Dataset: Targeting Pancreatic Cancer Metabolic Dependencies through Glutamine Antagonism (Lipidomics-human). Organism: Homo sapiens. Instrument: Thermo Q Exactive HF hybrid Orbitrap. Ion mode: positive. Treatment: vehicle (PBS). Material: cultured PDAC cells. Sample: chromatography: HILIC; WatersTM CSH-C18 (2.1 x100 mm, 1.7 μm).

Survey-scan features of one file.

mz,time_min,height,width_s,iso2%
168.090,4.61,2.2e4,20,-
120.066,4.63,5.8e4,24,-
172.097,4.63,3.2e4,49,-
77.775,4.63,2.8e4,19,-
167.132,4.65,2.3e4,14,-
109.076,4.67,5.0e4,64,-
167.131,4.67,2.6e4,24,-
167.055,4.67,2.3e4,20,-
157.134,4.70,2.9e4,28,-
103.033,4.72,1.9e4,14,-
98.072,4.74,1.4e5,5,-
73.077,4.74,8.5e4,5,-
168.069,4.74,7.2e4,108,-
101.071,4.74,5.6e4,5,-
126.066,4.74,5.2e4,31,-
84.045,4.74,4.5e4,73,-
140.082,4.74,3.8e4,34,-
122.072,4.74,3.3e4,30,-
250.093,4.76,4.4e4,22,-
280.274,4.79,8.4e4,43,-
138.055,4.79,5.6e4,23,-
69.046,4.81,1.8e5,15,-
263.096,4.81,1.2e5,27,-
242.222,4.81,8.5e4,65,-
212.152,4.81,5.7e4,20,-
161.092,4.81,5.0e4,23,-
139.050,4.83,1.9e4,78,-
170.118,4.85,4.6e4,49,-
202.130,4.85,3.2e4,7,-
159.095,4.88,3.6e4,19,-
124.112,4.88,2.2e4,53,-
202.127,4.94,4.7e4,11,-
246.170,4.97,1.4e5,30,-
102.092,4.97,1.2e5,33,-
131.090,4.97,4.2e4,20,-
344.927,4.97,3.5e4,60,-
256.300,4.99,9.0e4,49,-
213.095,4.99,2.4e4,19,-
346.925,4.99,1.9e4,42,-
226.053,5.04,1.8e5,25,4
230.060,5.04,1.2e5,25,-
252.109,5.06,5.4e4,21,-
265.960,5.06,3.6e4,60,-
87.092,5.06,3.6e4,40,-
170.042,5.08,5.3e4,5,-
212.041,5.08,4.6e4,9,-
144.951,5.08,3.6e4,7,-
145.014,5.08,3.5e4,19,-
202.233,5.08,3.5e4,12,-
212.151,5.10,5.2e4,12,-
77.785,5.10,2.2e4,7,-
87.056,5.13,7.6e4,18,-
77.751,5.13,2.9e4,10,-
121.040,5.15,1.6e5,22,-
170.041,5.15,9.9e4,17,-
139.050,5.15,8.6e4,23,-
185.165,5.15,1.9e4,28,-
134.081,5.17,1.3e5,18,-
121.528,5.17,3.8e4,10,-
196.078,5.17,3.0e4,15,-
152.037,5.17,1.9e4,18,-
111.056,5.19,9.6e4,218,-
106.087,5.19,9.0e4,19,-
125.082,5.19,8.7e4,180,-
77.774,5.19,3.3e4,19,-
124.076,5.22,7.4e4,19,-
146.027,5.22,3.7e4,26,-
77.751,5.22,3.1e4,27,-
121.484,5.22,3.0e4,15,-
137.046,5.22,2.4e4,25,-
77.740,5.22,2.3e4,14,-
116.071,5.24,9.8e4,26,-
170.122,5.24,7.5e4,15,-
274.054,5.24,3.1e4,17,-
244.154,5.24,1.9e4,33,-
212.039,5.26,5.7e4,30,-
275.081,5.26,5.3e4,26,-
183.102,5.26,4.9e4,31,-
203.139,5.26,2.8e4,34,-
172.088,5.26,2.1e4,17,-
206.118,5.26,2.0e4,44,-
144.950,5.29,3.8e4,33,-
124.040,5.31,5.1e4,26,-
122.060,5.31,3.5e4,21,-
121.527,5.31,3.5e4,36,-
229.155,5.33,6.4e4,31,-
151.058,5.40,8.7e4,19,-
251.989,5.40,2.6e4,24,-
206.081,5.42,2.7e4,19,-
188.092,5.42,2.0e4,38,-
286.998,5.45,2.5e4,21,-
211.997,5.47,1.6e5,19,-
154.061,5.47,2.2e4,27,-
288.032,5.49,3.4e4,16,-
209.102,5.49,2.2e4,29,-
75.056,5.51,2.3e4,23,-
241.093,5.54,6.4e4,19,-
136.076,5.54,2.6e4,29,-
240.102,5.54,2.4e4,25,-
121.481,5.56,3.6e4,9,-
232.218,5.56,2.5e4,24,-
208.097,5.56,2.1e4,25,-
254.102,5.60,8.4e4,24,-
121.482,5.62,4.6e4,7,-
236.091,5.62,2.1e4,21,-
233.915,5.65,1.1e5,86,-
235.913,5.65,9.4e4,128,-
121.527,5.65,6.4e4,21,-
77.774,5.65,4.4e4,12,-
128.071,5.65,3.7e4,31,-
172.133,5.65,3.3e4,59,-
422.141,5.65,2.4e4,31,-
189.123,5.65,2.2e4,38,-
168.102,5.65,2.0e4,25,-
89.072,5.67,4.0e4,17,-
77.740,5.67,3.0e4,14,-
148.133,5.67,2.7e4,19,-
85.029,5.67,2.6e4,21,-
72.045,5.67,2.2e4,16,-
171.085,5.67,2.0e4,13,-
225.948,5.69,1.1e5,98,-
202.921,5.69,5.8e4,63,-
77.752,5.69,4.8e4,8,-
295.257,5.69,4.8e4,42,-
147.984,5.69,4.1e4,160,-
93.041,5.69,3.5e4,213,-
120.066,5.69,2.9e4,20,-
194.048,5.69,2.4e4,20,-
180.102,5.69,2.0e4,78,-
117.066,5.71,7.6e4,15,-
268.237,5.71,6.4e4,32,-
77.772,5.71,3.7e4,14,-
375.214,5.71,3.1e4,60,-
152.082,5.71,2.7e4,41,-
237.911,5.71,2.2e4,52,-
173.081,5.71,2.2e4,12,-
282.191,5.73,5.9e4,28,-
145.013,5.75,3.7e4,49,-
121.549,5.75,3.3e4,9,-
174.113,5.75,3.0e4,48,-
364.268,5.75,2.9e4,44,-
186.076,5.75,2.8e4,50,-
198.055,5.75,2.5e4,14,-
231.143,5.75,2.2e4,54,-
131.064,5.78,1.5e5,16,-
212.150,5.78,7.1e4,21,-
124.041,5.78,5.3e4,46,-
121.461,5.78,4.7e4,22,-
77.786,5.78,4.6e4,9,-
77.779,5.78,2.5e4,16,-
77.729,5.78,2.3e4,21,-
164.056,5.78,2.3e4,20,-
336.325,5.78,2.3e4,61,-
139.050,5.78,2.2e4,33,-
124.112,5.78,2.0e4,52,-
163.098,5.78,2.0e4,42,-
103.956,5.80,8.6e4,249,-
294.100,5.80,8.3e4,18,-
121.505,5.80,6.6e4,24,-
486.026,5.80,5.8e4,27,-
279.093,5.80,5.1e4,54,-
77.775,5.80,3.5e4,27,-
122.007,5.80,2.6e4,74,-
213.094,5.80,2.2e4,23,-
227.231,5.80,2.0e4,37,-
268.173,5.80,2.0e4,9,-
121.482,5.82,1.1e5,5,-
77.752,5.82,8.8e4,13,-
359.239,5.82,7.5e4,142,-
77.774,5.82,7.4e4,12,-
121.504,5.82,7.1e4,11,-
240.142,5.82,5.3e4,102,-
303.925,5.82,4.9e4,49,-
77.740,5.82,4.9e4,7,-
178.072,5.82,3.4e4,20,-
186.944,5.82,2.8e4,65,-
383.217,5.82,2.7e4,48,-
290.034,5.82,2.5e4,40,-
243.207,5.82,2.5e4,50,-
121.515,5.82,2.5e4,17,-
420.331,5.82,2.5e4,30,-
261.130,5.82,2.4e4,24,-
268.893,5.82,2.4e4,37,-
225.196,5.82,2.2e4,18,-
121.538,5.82,2.2e4,16,-
77.768,5.82,2.2e4,21,-
109.051,5.82,2.1e4,18,-
228.123,5.82,2.0e4,43,-
77.756,5.82,1.9e4,16,-
121.527,5.85,1.0e5,13,-
91.030,5.85,8.4e4,371,-
77.785,5.85,5.5e4,5,-
121.459,5.85,4.7e4,5,-
144.928,5.85,4.6e4,43,-
275.146,5.85,4.4e4,49,-
304.915,5.85,3.1e4,56,-
272.096,5.85,2.9e4,14,-
219.134,5.85,2.8e4,40,-
143.040,5.85,2.7e4,24,-
135.054,5.85,2.1e4,13,-
